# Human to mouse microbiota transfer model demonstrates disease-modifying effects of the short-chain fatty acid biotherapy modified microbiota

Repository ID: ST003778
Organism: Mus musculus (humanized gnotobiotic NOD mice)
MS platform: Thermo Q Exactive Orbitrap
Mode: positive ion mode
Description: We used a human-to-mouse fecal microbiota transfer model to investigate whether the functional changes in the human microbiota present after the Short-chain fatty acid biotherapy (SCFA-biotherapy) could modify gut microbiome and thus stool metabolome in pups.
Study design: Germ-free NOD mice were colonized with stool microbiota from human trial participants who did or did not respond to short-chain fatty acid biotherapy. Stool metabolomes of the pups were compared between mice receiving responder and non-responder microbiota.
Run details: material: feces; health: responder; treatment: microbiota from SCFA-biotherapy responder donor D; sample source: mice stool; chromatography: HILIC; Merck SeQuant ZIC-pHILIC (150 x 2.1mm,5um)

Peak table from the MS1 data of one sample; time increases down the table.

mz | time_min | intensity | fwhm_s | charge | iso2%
319.150 | 9.65 | 3.1e6 | 45 | - | -
338.146 | 9.65 | 2.0e6 | 39 | - | -
100.039 | 9.65 | 1.3e6 | 15 | - | -
166.050 | 9.65 | 1.2e6 | 38 | - | -
299.160 | 9.67 | 1.6e6 | 18 | - | -
247.082 | 9.67 | 1.3e6 | 24 | - | -
132.066 | 9.68 | 1.1e6 | 25 | - | -
320.197 | 9.68 | 1.1e6 | 50 | - | -
318.155 | 9.68 | 1.0e6 | 15 | - | -
318.119 | 9.68 | 9.9e5 | 44 | - | -
258.134 | 9.70 | 4.8e6 | 15 | - | -
266.114 | 9.70 | 2.0e6 | 18 | - | -
286.092 | 9.70 | 1.4e6 | 28 | - | -
333.142 | 9.70 | 1.1e6 | 65 | - | -
212.104 | 9.71 | 1.7e6 | 28 | - | -
436.183 | 9.71 | 1.2e6 | 30 | - | -
360.213 | 9.73 | 1.3e6 | 45 | - | -
178.108 | 9.73 | 1.2e6 | 18 | - | -
277.127 | 9.73 | 1.1e6 | 14 | - | -
247.108 | 9.74 | 3.9e6 | 15 | - | -
264.145 | 9.74 | 2.3e6 | 51 | - | -
210.113 | 9.74 | 2.1e6 | 16 | - | -
259.080 | 9.74 | 1.2e6 | 57 | - | -
238.071 | 9.74 | 1.2e6 | 23 | - | -
248.150 | 9.76 | 4.9e6 | 40 | 1 | -
143.082 | 9.76 | 4.0e6 | 17 | - | -
138.055 | 9.76 | 3.3e6 | 15 | - | -
164.092 | 9.76 | 2.1e6 | 25 | - | -
587.181 | 9.76 | 1.9e6 | 35 | - | -
345.166 | 9.76 | 1.3e6 | 45 | - | -
344.183 | 9.76 | 1.3e6 | 41 | - | -
352.139 | 9.76 | 9.8e5 | 9 | - | -
217.071 | 9.77 | 1.5e6 | 16 | - | -
212.140 | 9.77 | 1.3e6 | 15 | - | -
351.155 | 9.77 | 1.1e6 | 24 | - | -
292.091 | 9.77 | 1.0e6 | 36 | - | -
357.166 | 9.77 | 1.0e6 | 6 | - | -
387.272 | 9.79 | 3.0e6 | 29 | - | -
171.113 | 9.79 | 2.5e6 | 142 | - | -
330.214 | 9.79 | 2.3e6 | 16 | - | -
416.155 | 9.79 | 1.1e6 | 45 | - | -
258.169 | 9.79 | 1.1e6 | 17 | - | -
377.135 | 9.80 | 1.3e6 | 19 | - | -
231.098 | 9.80 | 1.0e6 | 31 | - | -
260.067 | 9.82 | 4.2e6 | 15 | - | -
154.098 | 9.82 | 3.5e6 | 15 | - | -
183.077 | 9.82 | 1.6e6 | 26 | - | -
196.108 | 9.82 | 1.4e6 | 14 | - | -
414.140 | 9.82 | 1.2e6 | 38 | - | -
444.186 | 9.82 | 1.1e6 | 15 | - | -
326.038 | 9.82 | 1.0e6 | 11 | - | -
305.171 | 9.83 | 3.7e6 | 22 | - | -
154.087 | 9.83 | 2.8e6 | 14 | - | -
222.079 | 9.83 | 2.5e6 | 27 | - | -
166.075 | 9.83 | 2.1e6 | 11 | - | -
341.133 | 9.83 | 1.5e6 | 55 | - | -
354.167 | 9.83 | 1.4e6 | 21 | - | -
267.098 | 9.83 | 1.4e6 | 42 | - | -
268.081 | 9.83 | 1.0e6 | 65 | - | -
394.171 | 9.85 | 1.3e6 | 20 | - | -
336.129 | 9.85 | 1.1e6 | 21 | - | -
168.092 | 9.86 | 1.9e6 | 15 | - | -
166.099 | 9.86 | 1.8e6 | 11 | - | -
166.110 | 9.86 | 1.6e6 | 7 | - | -
166.067 | 9.86 | 1.3e6 | 10 | - | -
265.191 | 9.86 | 1.1e6 | 30 | - | -
164.075 | 9.88 | 5.1e6 | 14 | - | -
253.119 | 9.88 | 4.6e6 | 35 | - | -
246.098 | 9.88 | 3.2e6 | 74 | - | -
113.035 | 9.88 | 2.9e6 | 14 | - | -
245.077 | 9.88 | 2.4e6 | 13 | - | -
237.160 | 9.88 | 2.2e6 | 22 | - | -
202.072 | 9.88 | 1.4e6 | 27 | - | -
410.193 | 9.88 | 1.1e6 | 17 | - | -
148.061 | 9.88 | 1.0e6 | 29 | - | -
91.054 | 9.88 | 1.0e6 | 8 | - | -
103.054 | 9.89 | 2.4e6 | 15 | - | -
161.092 | 9.89 | 1.7e6 | 14 | - | -
210.051 | 9.89 | 1.2e6 | 9 | - | -
331.166 | 9.89 | 1.1e6 | 9 | - | -
250.074 | 9.89 | 1.1e6 | 21 | - | -
167.038 | 9.91 | 4.8e6 | 35 | - | -
286.128 | 9.91 | 4.1e6 | 19 | - | -
149.060 | 9.91 | 2.5e6 | 14 | - | -
383.182 | 9.91 | 1.4e6 | 25 | - | -
320.134 | 9.91 | 1.4e6 | 20 | - | -
263.103 | 9.91 | 1.3e6 | 34 | - | -
309.107 | 9.91 | 1.2e6 | 34 | - | -
288.157 | 9.91 | 1.1e6 | 23 | - | -
410.219 | 9.91 | 1.0e6 | 8 | - | -
371.182 | 9.91 | 1.0e6 | 21 | - | -
131.049 | 9.92 | 2.1e6 | 15 | - | -
408.201 | 9.92 | 1.5e6 | 15 | - | -
435.188 | 9.92 | 1.0e6 | 13 | - | -
588.156 | 9.92 | 9.6e5 | 15 | - | -
214.119 | 9.94 | 2.2e6 | 46 | - | -
118.065 | 9.94 | 1.9e6 | 15 | - | -
358.162 | 9.94 | 1.8e6 | 23 | - | -
439.256 | 9.94 | 9.9e5 | 22 | - | -
129.105 | 9.95 | 3.9e6 | 14 | - | -
126.066 | 9.95 | 2.5e6 | 15 | - | -
311.161 | 9.95 | 2.4e6 | 32 | - | -
389.240 | 9.95 | 1.7e6 | 38 | - | -
256.139 | 9.97 | 3.1e6 | 20 | - | -
167.083 | 9.97 | 3.0e6 | 14 | - | -
150.076 | 9.97 | 1.3e6 | 19 | - | -
315.105 | 9.97 | 1.2e6 | 55 | - | -
332.171 | 9.97 | 1.1e6 | 5 | - | -
450.161 | 9.97 | 1.1e6 | 12 | - | -
228.134 | 9.97 | 1.0e6 | 74 | - | -
175.123 | 9.99 | 2.1e6 | 13 | - | -
282.134 | 9.99 | 1.3e6 | 28 | - | -
426.224 | 10.00 | 2.9e6 | 25 | 1 | -
206.066 | 10.00 | 2.5e6 | 15 | - | -
208.083 | 10.00 | 1.6e6 | 23 | - | -
280.104 | 10.00 | 1.6e6 | 15 | - | -
229.144 | 10.00 | 1.6e6 | 13 | - | -
381.166 | 10.00 | 1.3e6 | 26 | - | -
148.112 | 10.00 | 1.1e6 | 14 | - | -
277.116 | 10.02 | 3.1e6 | 17 | - | -
244.111 | 10.02 | 2.7e6 | 9 | - | -
141.114 | 10.02 | 1.3e6 | 50 | - | -
190.098 | 10.03 | 2.1e6 | 15 | - | -
294.099 | 10.03 | 1.3e6 | 11 | - | -
211.071 | 10.03 | 1.3e6 | 24 | - | -
401.202 | 10.03 | 1.1e6 | 11 | - | -
451.257 | 10.03 | 1.0e6 | 34 | - | -
541.340 | 10.05 | 4.4e6 | 53 | - | -
172.097 | 10.05 | 2.8e6 | 35 | - | -
239.139 | 10.05 | 2.1e6 | 16 | - | -
207.080 | 10.05 | 1.5e6 | 26 | - | -
360.189 | 10.05 | 1.3e6 | 33 | - | -
243.107 | 10.05 | 1.2e6 | 32 | - | -
309.181 | 10.05 | 1.2e6 | 50 | - | -
421.307 | 10.05 | 1.1e6 | 21 | - | -
211.134 | 10.05 | 1.1e6 | 13 | - | -
359.266 | 10.06 | 3.1e6 | 19 | 1 | -
355.150 | 10.06 | 2.2e6 | 23 | - | -
300.157 | 10.06 | 2.1e6 | 13 | - | -
199.108 | 10.06 | 1.9e6 | 15 | - | -
415.182 | 10.06 | 1.9e6 | 35 | - | -
325.139 | 10.06 | 1.1e6 | 15 | - | -
266.125 | 10.08 | 1.7e6 | 17 | - | -
129.055 | 10.08 | 1.2e6 | 20 | - | -
383.327 | 10.08 | 1.2e6 | 35 | - | -
252.976 | 10.08 | 1.1e6 | 31 | - | -
266.175 | 10.08 | 1.0e6 | 13 | - | -
417.202 | 10.08 | 9.7e5 | 24 | - | -
224.114 | 10.09 | 3.3e6 | 20 | - | -
302.123 | 10.09 | 3.2e6 | 14 | - | -
304.165 | 10.09 | 3.1e6 | 22 | - | -
230.994 | 10.09 | 2.1e6 | 17 | - | -
217.155 | 10.09 | 1.8e6 | 15 | - | -
236.114 | 10.09 | 1.4e6 | 43 | - | -
283.142 | 10.09 | 1.3e6 | 41 | - | -
238.155 | 10.09 | 1.2e6 | 17 | - | -
186.113 | 10.11 | 2.6e6 | 14 | - | -
243.087 | 10.11 | 2.1e6 | 65 | - | -
137.027 | 10.11 | 1.9e6 | 15 | - | -
329.146 | 10.11 | 1.8e6 | 17 | - | -
352.152 | 10.11 | 9.9e5 | 17 | - | -
137.060 | 10.11 | 9.7e5 | 16 | - | -
210.077 | 10.14 | 2.1e6 | 79 | - | -
350.144 | 10.14 | 9.9e5 | 26 | - | -
184.097 | 10.15 | 2.7e6 | 17 | - | -
366.140 | 10.15 | 1.8e6 | 42 | - | -
542.343 | 10.15 | 1.6e6 | 62 | - | -
295.067 | 10.15 | 1.6e6 | 9 | - | -
195.088 | 10.15 | 1.4e6 | 15 | - | -
251.140 | 10.15 | 1.0e6 | 27 | - | -
138.043 | 10.17 | 3.3e6 | 14 | - | -
281.112 | 10.17 | 3.1e6 | 25 | - | -
194.082 | 10.17 | 2.7e6 | 30 | - | -
337.139 | 10.17 | 2.1e6 | 50 | - | -
273.084 | 10.17 | 1.7e6 | 8 | - | -
414.202 | 10.17 | 1.7e6 | 13 | - | -
338.123 | 10.17 | 1.5e6 | 31 | - | -
200.129 | 10.17 | 1.4e6 | 18 | - | -
365.136 | 10.17 | 1.3e6 | 16 | - | -
119.035 | 10.17 | 1.2e6 | 12 | - | -
192.124 | 10.17 | 1.1e6 | 15 | - | -
334.093 | 10.18 | 5.2e6 | 18 | 1 | -
294.120 | 10.18 | 3.2e6 | 40 | - | -
279.097 | 10.18 | 1.3e6 | 24 | - | -
201.124 | 10.18 | 1.1e6 | 52 | - | -
335.145 | 10.18 | 1.1e6 | 30 | - | -
274.092 | 10.20 | 2.1e6 | 43 | - | -
279.134 | 10.20 | 1.8e6 | 30 | - | -
159.113 | 10.20 | 1.2e6 | 31 | - | -
696.539 | 10.20 | 1.0e6 | 27 | - | -
440.174 | 10.20 | 1.0e6 | 42 | - | -
114.066 | 10.21 | 3.3e6 | 17 | - | -
279.171 | 10.21 | 2.3e6 | 15 | - | -
245.150 | 10.21 | 1.6e6 | 15 | - | -
282.099 | 10.21 | 1.1e6 | 19 | - | -
253.130 | 10.21 | 1.1e6 | 92 | - | -
255.108 | 10.21 | 1.1e6 | 15 | - | -
250.081 | 10.23 | 3.9e6 | 15 | - | -
276.108 | 10.23 | 2.3e6 | 56 | - | -
331.150 | 10.23 | 1.6e6 | 50 | - | -
